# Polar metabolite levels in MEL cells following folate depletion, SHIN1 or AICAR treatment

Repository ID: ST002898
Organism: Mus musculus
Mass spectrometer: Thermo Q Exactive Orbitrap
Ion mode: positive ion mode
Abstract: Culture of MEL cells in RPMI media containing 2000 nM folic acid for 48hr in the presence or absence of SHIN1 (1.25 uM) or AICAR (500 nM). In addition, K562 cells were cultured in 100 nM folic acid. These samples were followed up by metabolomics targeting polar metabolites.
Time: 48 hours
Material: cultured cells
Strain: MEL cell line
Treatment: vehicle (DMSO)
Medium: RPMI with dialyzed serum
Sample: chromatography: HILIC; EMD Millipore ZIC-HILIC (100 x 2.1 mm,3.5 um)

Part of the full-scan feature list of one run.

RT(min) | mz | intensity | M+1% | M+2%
5.45 | 333.141 | 4.8e5 | 4 | -
5.45 | 173.154 | 4.4e5 | - | -
5.47 | 130.063 | 1.0e6 | - | -
5.47 | 284.105 | 4.1e5 | - | -
5.47 | 84.064 | 2.7e5 | - | -
5.47 | 209.092 | 2.4e5 | - | -
5.49 | 82.053 | 1.1e6 | - | -
5.49 | 129.061 | 9.9e5 | - | -
5.49 | 111.061 | 6.0e5 | - | -
5.49 | 111.024 | 4.9e5 | - | -
5.49 | 91.717 | 3.3e5 | - | -
5.49 | 129.027 | 3.3e5 | - | -
5.49 | 232.044 | 2.5e5 | - | -
5.52 | 111.059 | 1.2e6 | - | -
5.52 | 131.070 | 5.9e5 | - | -
5.52 | 169.061 | 5.8e5 | - | -
5.52 | 319.046 | 3.4e5 | - | -
5.52 | 144.102 | 3.2e5 | - | -
5.54 | 129.072 | 8.5e5 | - | -
5.54 | 173.101 | 7.7e5 | - | -
5.54 | 101.035 | 7.3e5 | - | -
5.54 | 207.044 | 4.4e5 | - | -
5.54 | 91.107 | 2.6e5 | - | -
5.54 | 331.084 | 2.3e5 | 6 | -
5.57 | 138.116 | 1.5e6 | - | -
5.57 | 309.101 | 7.1e5 | 23 | -
5.57 | 232.129 | 5.0e5 | - | -
5.57 | 129.105 | 3.9e5 | - | -
5.57 | 123.017 | 2.6e5 | - | -
5.59 | 155.045 | 1.0e6 | - | -
5.59 | 223.083 | 9.1e5 | - | -
5.59 | 137.035 | 6.4e5 | - | -
5.59 | 239.146 | 3.9e5 | - | -
5.59 | 118.061 | 3.8e5 | - | -
5.59 | 170.093 | 2.7e5 | - | -
5.59 | 109.040 | 2.5e5 | - | -
5.61 | 166.061 | 1.7e6 | - | -
5.61 | 330.080 | 1.6e6 | - | -
5.61 | 733.558 | 2.7e5 | - | -
5.64 | 452.177 | 2.9e5 | - | -
